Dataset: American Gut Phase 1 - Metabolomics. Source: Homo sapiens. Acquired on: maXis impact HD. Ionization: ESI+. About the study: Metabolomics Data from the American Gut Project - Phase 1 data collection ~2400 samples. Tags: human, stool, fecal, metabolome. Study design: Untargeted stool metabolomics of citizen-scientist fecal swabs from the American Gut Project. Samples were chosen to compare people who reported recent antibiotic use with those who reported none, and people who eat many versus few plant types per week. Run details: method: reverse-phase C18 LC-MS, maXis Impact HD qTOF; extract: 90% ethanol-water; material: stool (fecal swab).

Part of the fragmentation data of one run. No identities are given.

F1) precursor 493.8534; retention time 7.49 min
mz,intensity
81.0720,9
89.0580,21
97.1005,8
101.0936,6
133.0838,26
145.1178,9
189.1470,6
197.2264,6
199.0947,5
205.1470,7
251.0815,6
260.1551,6
283.2620,100
284.2646,11
285.2751,11
309.2865,10
360.7622,6
370.7405,6
373.2069,7
398.7762,8
403.2457,6
456.6698,8
459.3527,9
474.0287,9
482.8627,6
485.3335,11
492.2932,7
493.8473,25

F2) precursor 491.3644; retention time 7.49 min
mz,intensity
83.0825,4
85.0997,9
89.0562,11
99.8714,5
111.0711,4
133.0870,7
145.1191,12
146.1255,6
177.1060,7
230.9765,4
260.1547,5
269.7243,7
282.9742,5
283.2638,100
284.2650,30
285.2747,7
294.1563,5
313.7390,4
316.2261,5
339.1611,5
339.2480,5
362.2214,4
375.1946,4
456.3417,4
457.8251,7
481.2646,4
485.3509,4
489.3309,7

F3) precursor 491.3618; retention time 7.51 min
mz,intensity
89.0583,27
133.0837,9
134.0842,6
145.1291,8
172.1078,15
177.1084,8
178.1124,6
197.1098,6
255.2315,6
258.1820,7
260.1601,6
265.7385,7
282.1687,6
283.2604,100
284.2633,35
291.7348,8
294.2037,8
294.7084,8
298.1679,6
313.2995,7
316.2224,13
333.1750,6
362.2188,7
378.4269,6
431.7153,6
453.3040,6
454.8350,6
489.3258,8

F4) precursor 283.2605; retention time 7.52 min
mz,intensity
111.1168,5
115.0708,5
153.1674,3
179.1749,4
191.1763,4
211.2042,4
242.2330,3
242.2836,3
243.8928,3
265.2438,4
267.1524,4
283.2613,100

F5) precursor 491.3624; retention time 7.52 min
mz,intensity
89.0591,15
107.0862,4
117.0893,3
133.0853,8
145.1245,8
155.0988,4
162.0957,4
170.1890,3
188.7853,4
194.1218,6
221.1375,6
253.1265,3
260.1629,11
279.6968,4
283.2623,100
283.3057,4
284.2641,12
298.2812,3
316.2252,4
325.1227,3
390.2559,3
398.7866,5
454.8622,4
483.8632,4
485.3507,4

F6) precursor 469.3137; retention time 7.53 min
mz,intensity
89.0573,1
144.0812,1
146.1186,1
172.1124,1
177.1089,1
179.1809,1
185.1487,1
199.1247,1
222.8719,1
231.0868,2
238.1367,1
239.1479,1
249.2152,1
267.1401,1
294.1901,1
296.8289,1
303.1862,1
313.6849,1
351.1933,2
372.2765,1
379.2319,1
385.0162,1
422.3478,1
450.4053,1
452.3416,1
460.2530,1
467.3093,1
469.3126,100

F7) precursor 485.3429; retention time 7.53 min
mz,intensity
89.0569,11
101.0905,5
131.1040,4
133.0857,4
145.1217,5
188.0693,5
189.1599,3
209.1302,3
213.2161,3
216.1381,9
231.1761,3
235.0664,4
257.2468,3
260.1664,7
269.8217,3
283.1709,3
370.0575,4
371.9970,2
374.6960,2
401.0432,3
421.2444,3
427.3389,3
482.2954,3
485.3436,100

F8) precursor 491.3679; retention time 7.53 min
mz,intensity
83.0741,6
85.1001,5
89.0549,4
95.0828,6
133.0835,12
145.1220,10
167.1134,5
169.1940,4
177.1100,4
190.1423,4
194.1233,5
207.1181,4
221.1354,6
235.1182,4
238.1374,6
283.2162,3
283.2639,100
284.2349,4
284.2680,22
285.2690,6
301.2733,8
309.2206,3
362.2168,6
377.2062,4
438.3347,4
476.3250,4
482.8394,10
488.3200,6

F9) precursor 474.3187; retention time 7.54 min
mz,intensity
85.0974,12
89.0588,51
90.0622,9
98.9755,9
101.0949,25
133.0824,25
138.1297,9
162.0967,9
177.1112,17
206.9151,9
216.1343,9
228.0931,8
243.1515,9
244.0728,8
283.2581,26
317.1964,8
320.2661,22
333.1007,12
333.1738,9
351.1957,10
355.2876,17
471.0708,11
471.2326,8
471.3262,51
471.3669,100
471.8559,8
472.3472,38
474.3201,94

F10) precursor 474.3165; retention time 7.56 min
mz,intensity
83.0851,3
101.0959,5
133.0838,12
188.1021,5
216.1335,3
239.1420,4
283.2635,100
284.2681,6
351.7126,3
417.2686,4
442.3404,3
471.2789,3
471.3271,10
471.3649,30
471.8430,5
472.3224,10
472.3704,10
474.3181,25

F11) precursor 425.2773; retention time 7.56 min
mz,intensity
75.0423,60
76.0748,79
117.0654,37
123.1127,47
125.1302,65
149.1277,67
150.1437,81
181.0807,65
195.1253,100
243.8436,44
327.2313,72
336.3291,49
371.7555,37
387.0272,47
394.3626,44
406.3543,49
423.2325,88
423.3622,53

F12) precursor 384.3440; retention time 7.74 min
mz,intensity
81.0629,3
83.0842,5
86.0590,3
97.0597,5
99.0819,8
109.0964,4
111.0742,4
113.1327,4
123.0794,5
125.0959,4
149.1319,5
163.1419,4
191.1115,4
191.1808,5
205.1868,3
206.1973,5
226.2216,3
297.3445,4
303.3098,8
320.8786,4
321.3098,10
321.6952,4
338.3418,100
339.3433,13
351.2714,5
375.7807,3
382.3358,5
382.4393,16

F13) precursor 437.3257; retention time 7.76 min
mz,intensity
83.0105,3
89.0546,4
98.9829,100
123.1182,3
133.0918,4
141.0885,3
153.0546,4
175.1313,6
191.1051,4
267.1696,6
285.7081,4
309.2577,5
351.2797,3
351.3303,7
357.3411,3
363.9139,3
421.3557,5
435.3039,8
437.3205,66

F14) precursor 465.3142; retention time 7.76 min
mz,intensity
87.0415,7
91.0499,7
101.0701,7
107.0880,9
117.0730,8
123.1132,10
126.0182,6
166.0819,9
178.0950,12
201.0467,8
213.0044,8
216.9023,9
223.0632,11
224.0661,16
233.2290,9
283.2172,6
296.9385,7
297.2816,7
336.1739,11
339.2026,6
400.1806,7
405.2940,12
405.3282,7
406.3026,12
447.2457,9
463.2770,7
463.3348,8
465.3198,100

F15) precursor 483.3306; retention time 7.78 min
mz,intensity
80.9467,6
111.1152,6
121.0992,7
123.9470,6
130.0605,6
177.1092,15
189.1641,6
235.1197,6
244.9390,6
282.2809,7
291.1626,5
295.1388,5
335.0459,8
391.3375,5
399.3548,6
401.2297,5
448.4117,5
464.1201,6
465.3575,6
470.0919,5
479.7170,5
480.3870,6
481.1122,9
481.2287,6
481.3496,100
481.4380,5
481.4826,7
483.3322,85

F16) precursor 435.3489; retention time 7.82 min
mz,intensity
98.9827,100
143.0684,6
151.1422,6
153.0470,4
177.0900,5
191.1158,5
194.9864,8
197.1283,6
212.9966,5
219.1696,7
243.0330,6
267.1651,7
271.2042,6
284.0912,5
297.2773,4
299.2818,5
346.7626,6
378.2640,5
393.2870,4
397.2527,5
403.0903,6
416.3510,5
419.3593,5
422.3527,6
431.2474,6
433.3175,11

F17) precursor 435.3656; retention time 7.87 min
mz,intensity
85.0973,7
95.0828,7
98.9826,100
131.0497,10
189.1626,10
194.9920,7
197.0100,5
205.1582,7
210.9928,7
216.0052,6
229.0029,7
267.1712,11
282.1107,5
313.0034,9
342.2452,4
376.3125,7
385.3471,6
392.8118,5
398.3776,6
415.3092,5
419.3722,9
432.4119,4
433.3016,21

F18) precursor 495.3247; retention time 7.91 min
mz,intensity
81.0675,2
89.0576,11
91.0584,2
117.0886,3
133.0847,14
144.0751,6
151.1476,2
155.0962,3
159.1352,2
177.1106,7
178.1115,3
199.1211,2
209.9872,2
221.1399,4
232.1279,2
249.2574,2
267.2630,7
298.2856,3
311.2915,48
312.2973,18
313.3181,3
362.7277,2
414.4831,2
433.3331,2
457.3541,2
477.3642,2
492.3159,2
495.3229,100

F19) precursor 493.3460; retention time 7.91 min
mz,intensity
89.0582,16
90.0649,6
98.9841,8
99.0410,8
121.0652,7
133.0816,25
155.0962,8
175.0948,5
177.1076,5
178.1162,5
217.0380,5
221.1380,5
267.1741,6
267.2729,7
272.2012,9
297.2755,9
298.2759,4
298.3067,6
311.2912,100
312.2968,15
313.3047,5
324.1088,9
325.1411,7
343.7458,5
351.1957,6
408.0894,6
433.2401,8
477.3055,5

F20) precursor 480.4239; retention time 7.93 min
mz,intensity
87.0475,9
89.0614,11
117.0903,7
128.1443,7
163.1461,7
171.0606,7
195.1201,9
202.1045,10
226.1755,9
228.1969,10
239.1461,9
239.1637,9
243.2820,6
267.1713,5
291.2248,6
294.1201,7
309.1858,7
311.2882,17
315.2467,7
357.3374,6
371.3092,6
401.1708,5
439.2483,10
463.4000,100
464.4017,14
465.4117,12
480.4197,9

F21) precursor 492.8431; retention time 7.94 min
mz,intensity
89.0571,33
109.0983,10
133.0866,11
135.1150,8
155.0962,9
157.1216,10
166.0900,10
177.1134,18
198.9527,8
201.1850,7
204.1694,10
240.2671,7
267.2626,9
273.2036,10
283.1772,17
297.2742,14
311.2933,100
312.2973,56
350.9962,10
351.6973,9
371.2851,8
377.2013,14
436.3634,12
443.3739,8
453.3258,13
460.2781,9
484.3569,11
484.8368,8

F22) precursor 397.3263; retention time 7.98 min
mz,intensity
109.1025,8
173.1303,5
187.1526,6
199.0619,6
239.1473,6
281.3024,6
293.1195,6
297.8119,8
311.2827,4
312.3007,4
375.1498,12
379.3055,5
395.3721,9
397.3281,100

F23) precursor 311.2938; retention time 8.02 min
mz,intensity
83.0840,3
85.1005,3
87.0425,4
128.1024,3
169.1904,4
183.1490,4
185.1191,3
270.2763,6
274.0903,4
309.0525,5
311.2909,100

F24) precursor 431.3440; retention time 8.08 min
mz,intensity
98.9839,7
135.0766,5
137.1310,4
141.1329,5
165.0953,3
166.0832,9
179.9995,4
214.9809,3
255.7723,4
256.2195,6
273.1871,4
311.2466,4
311.2922,100
312.2994,26
313.2933,3
400.3759,4
411.3806,3
429.2793,12
429.3310,4

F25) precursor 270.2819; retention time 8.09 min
mz,intensity
126.1267,3
185.8756,5
193.1520,4
234.2216,4
270.2790,100

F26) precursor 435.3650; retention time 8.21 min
mz,intensity
95.0818,5
98.9827,100
180.0954,4
267.1686,9
267.2237,5
269.1763,4
301.0848,3
311.2928,78
312.2976,25
368.7010,3
373.3479,3
377.2646,3
415.3492,3
416.2505,4
417.3625,7
418.3659,5
433.2963,12

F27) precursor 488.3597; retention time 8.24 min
mz,intensity
89.0570,55
99.0980,8
102.0661,20
111.1132,10
118.0922,8
124.0770,18
133.0837,56
142.0915,10
146.0983,8
155.1004,42
177.1126,48
188.1014,13
205.1974,9
210.1198,8
221.1395,10
254.1424,10
291.2892,9
314.2757,11
349.3369,11
351.1972,9
362.1777,15
364.2328,13
445.2299,10
446.3156,13
477.8544,8
485.3717,100
485.8673,13
486.3704,24

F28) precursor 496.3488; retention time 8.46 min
mz,intensity
98.9829,100
115.0765,7
121.0110,8
137.0042,6
140.9961,6
162.0628,9
190.9067,8
217.1939,8
221.1921,5
243.2476,7
254.2524,5
265.1524,6
267.1496,6
302.8238,5
311.1977,6
315.2942,5
371.2095,4
433.3393,9
435.3628,15
436.3741,8
477.3459,6
493.5385,5
494.3455,4
494.5677,27

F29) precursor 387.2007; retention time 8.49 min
mz,intensity
134.0878,6
153.0884,9
177.1580,5
185.0796,7
223.1087,6
274.9321,13
297.0811,12
299.1454,9
339.3370,20
341.1852,13
342.1949,5
372.8183,11
385.2034,8
385.2572,26
385.3351,6
387.1963,100

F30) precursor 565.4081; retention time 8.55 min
mz,intensity
86.0573,16
89.0575,16
117.0927,33
173.1527,20
185.0188,15
200.9011,15
209.1645,27
231.0755,16
233.1381,18
233.1779,20
249.2554,20
259.2038,15
280.2780,16
282.2755,23
283.2666,19
285.8163,16
309.3221,19
310.3029,45
311.2985,100
321.8227,22
340.3258,24
376.3331,16
389.2873,16
533.6875,24
549.3777,16
563.3335,29
563.3742,47
563.5834,24

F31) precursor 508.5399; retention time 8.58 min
mz,intensity
85.0996,3
87.0408,10
89.0575,6
98.9769,4
101.0924,3
113.1293,3
115.0744,3
117.0929,3
133.0846,7
135.1162,3
145.1218,3
175.1312,7
186.9140,3
189.1540,3
191.1510,2
209.0599,3
215.1696,2
241.2504,3
256.2606,7
257.2599,3
282.2376,3
284.2964,4
295.2085,6
420.3355,3
465.3855,3
491.4246,5
506.3506,3
508.5447,100

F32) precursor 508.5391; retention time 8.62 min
mz,intensity
107.9628,3
117.0892,5
133.0834,3
145.0996,3
146.1245,2
155.0717,3
179.0011,2
196.0014,3
205.1941,2
226.0113,2
231.1088,2
241.1928,3
256.2657,5
257.2712,2
282.2803,3
283.2670,3
284.2986,5
292.2058,3
304.1830,3
376.2177,3
385.2490,2
405.3355,2
465.3691,3
491.4366,7
505.2897,2
505.3313,3
505.4193,3
508.5432,100

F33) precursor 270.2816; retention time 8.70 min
mz,intensity
97.0663,18
125.9628,12
145.1016,25
147.1170,16
148.0837,16
177.1015,14
177.9646,14
239.1191,18
254.2487,11
270.2798,100

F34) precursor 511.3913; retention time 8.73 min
mz,intensity
87.0426,6
89.0588,11
168.9162,6
177.0644,5
190.9010,3
200.2006,4
207.0845,5
211.9188,3
233.1716,4
256.2691,10
257.2701,3
283.1698,7
284.2647,5
284.2964,7
285.3005,5
293.2202,4
447.3005,5
495.8693,6
506.5907,5
507.3208,3
508.3321,5
508.4163,3
508.5451,100
509.3749,4
509.5488,61
511.3953,67

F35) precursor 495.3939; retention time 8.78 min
mz,intensity
98.9825,100
157.1249,4
169.1931,7
170.2016,4
221.1944,3
221.2260,3
239.1524,4
267.1715,21
268.1772,5
283.1801,3
305.2735,4
325.2271,3
375.2502,6
435.3595,26
436.3430,4
457.3422,16
458.3403,6
476.4652,5
493.1289,4

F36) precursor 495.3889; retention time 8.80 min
mz,intensity
98.9828,100
116.9923,5
137.0050,3
167.1785,3
267.1685,22
268.1801,3
435.3611,18
436.3626,8
437.3731,4
457.3456,8

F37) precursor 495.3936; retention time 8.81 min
mz,intensity
98.9823,100
267.1717,17
435.3602,12
436.3571,4
457.3475,7

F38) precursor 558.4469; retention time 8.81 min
mz,intensity
88.0502,5
98.9828,8
109.0987,4
116.9933,6
117.0901,8
123.0834,4
124.0846,100
159.1232,5
163.0977,6
204.1513,4
208.1366,4
222.0979,4
225.0591,4
233.1685,7
255.1662,4
257.2733,4
267.1723,4
273.1794,3
286.2123,4
320.2346,4
333.2113,4
350.2655,4
439.3832,4
445.2742,4
457.2788,5
459.2813,4
555.4832,4
556.3650,10

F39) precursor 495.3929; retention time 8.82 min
mz,intensity
98.9832,100
267.1721,22
435.3600,20
436.3598,6
457.3385,8

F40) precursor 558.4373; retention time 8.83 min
mz,intensity
81.0305,6
87.0430,10
101.0973,4
117.0905,11
123.0882,7
124.0856,100
125.0881,12
175.1287,11
176.1354,5
177.1061,4
186.1244,9
233.1723,3
244.1682,4
262.2073,3
276.2337,4
286.0879,5
292.9806,3
327.1944,4
331.2032,4
373.0915,4
374.3293,5
383.4032,3
452.7809,5
459.6674,5
555.4478,4
555.4818,6
556.3988,8
556.4355,4

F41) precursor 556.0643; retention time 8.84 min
mz,intensity
81.0302,18
87.0407,11
88.0420,5
90.9704,4
98.9837,6
115.0740,7
117.0921,23
124.0851,100
149.1295,6
157.1042,6
173.1528,5
175.1309,24
186.1254,11
215.0202,4
216.1708,4
226.0506,5
233.1758,11
284.2827,4
354.7137,4
424.3370,4
447.3001,5
457.3062,4
553.3275,5
553.3680,18
553.4236,4
553.8120,6
553.8553,8
554.4325,17

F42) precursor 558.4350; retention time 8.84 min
mz,intensity
87.0456,6
117.0860,18
124.0853,100
125.0879,16
133.0619,6
137.1087,5
157.1003,9
187.1258,6
214.1394,5
215.1461,11
226.1197,6
233.1662,17
267.2273,7
331.2209,6
353.0590,10
367.2681,5
371.2275,5
373.0894,13
374.0881,6
382.3073,7
389.2562,5
429.2816,5
448.2996,5
489.3237,5
545.3243,6
555.4280,5
555.4754,5
556.3695,10

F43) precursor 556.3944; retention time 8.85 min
mz,intensity
85.0626,8
87.0454,12
90.9760,6
99.0790,6
100.0836,6
117.0885,34
118.0965,6
123.0496,6
124.0849,100
137.1043,7
175.1297,34
176.1404,5
186.1280,7
191.1837,6
191.9010,6
199.0612,5
223.0683,7
233.1716,12
262.1867,7
302.2071,7
499.2632,6
539.2797,9
553.3615,14
553.6782,6
553.8741,12
554.3558,8
554.4288,16
554.4689,8

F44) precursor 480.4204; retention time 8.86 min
mz,intensity
87.0778,5
98.9829,100
99.9885,6
100.9855,8
116.9952,7
119.0808,5
157.1211,5
181.0705,8
253.0441,6
267.1703,19
268.1732,10
277.2253,7
311.1368,6
349.9622,4
421.2107,3
435.3614,9
436.3685,19
466.4382,5
478.2203,6

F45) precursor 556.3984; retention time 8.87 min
mz,intensity
81.0303,6
87.0372,8
108.0817,8
117.0899,65
124.0851,100
125.0857,22
157.0995,6
175.1322,30
186.1205,14
204.1286,6
215.1449,8
215.8198,6
233.1730,24
244.1745,13
249.2655,6
253.1890,6
254.1666,7
262.1828,6
291.2206,12
371.2249,11
407.2595,6
433.9947,6
435.3749,6
539.2522,6
553.3387,10
554.4149,15
554.4785,6
554.8909,9

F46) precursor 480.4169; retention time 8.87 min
mz,intensity
97.1028,3
98.9820,100
99.9881,5
100.9891,5
116.9912,3
117.0867,5
133.0879,5
134.0914,5
175.1321,4
211.2044,3
261.1800,6
267.1786,10
268.0610,3
268.1718,8
269.1783,9
283.2560,3
299.2678,3
342.7193,3
419.2938,5
420.2137,4
436.3564,10
437.3716,4
480.4098,4

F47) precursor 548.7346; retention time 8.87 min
mz,intensity
87.0394,7
98.9870,15
99.0750,8
117.0906,100
124.9365,10
139.1139,12
166.1331,10
175.1309,65
196.9128,8
199.9091,7
213.1313,8
215.1644,13
233.1742,49
269.1702,9
291.0802,10
291.2183,32
331.0716,8
384.7391,9
431.2920,8
438.2717,11
479.3407,17
529.3776,13
530.2494,8
543.3544,10
545.3981,19
545.8742,12
546.3852,15
546.4726,9

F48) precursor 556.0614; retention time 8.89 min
mz,intensity
81.0293,7
87.0424,7
88.0454,6
99.0765,7
108.0831,4
117.0888,11
123.0900,8
124.0848,100
125.0867,5
137.1051,10
175.1294,25
180.8956,5
186.1211,19
190.8969,8
215.1475,4
228.0354,4
233.1742,13
261.1692,6
274.1951,5
331.2107,7
371.2464,5
389.0783,4
425.3268,4
466.4557,5
506.3642,6
536.2819,4
554.4296,5
554.4715,13

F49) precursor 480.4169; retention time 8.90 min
mz,intensity
87.0391,5
98.9829,100
116.9901,5
117.0899,4
119.0955,5
155.1510,7
224.1779,4
231.0964,3
255.0345,5
258.8857,6
267.1703,13
268.1727,5
269.1721,5
309.1085,3
311.1389,5
365.1655,4
435.3603,3
436.3566,13
437.3694,5
445.3079,4
463.4439,4
465.3684,3

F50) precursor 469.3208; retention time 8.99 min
mz,intensity
98.9832,62
104.9866,100
113.0565,82
163.1058,46
239.2370,59
240.1447,97
305.2881,49
353.1382,69
355.0609,44
407.3221,64
408.3256,54
409.2994,51
421.3532,72
423.3462,77
429.2480,74
466.5338,72
467.2093,87
467.3603,97

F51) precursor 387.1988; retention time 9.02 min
mz,intensity
85.0983,8
162.1347,6
283.2504,5
297.0872,4
324.2582,5
339.3407,9
341.1988,5
369.3543,5
385.2557,28
385.2977,8
385.3672,8
385.3921,7
387.1985,100
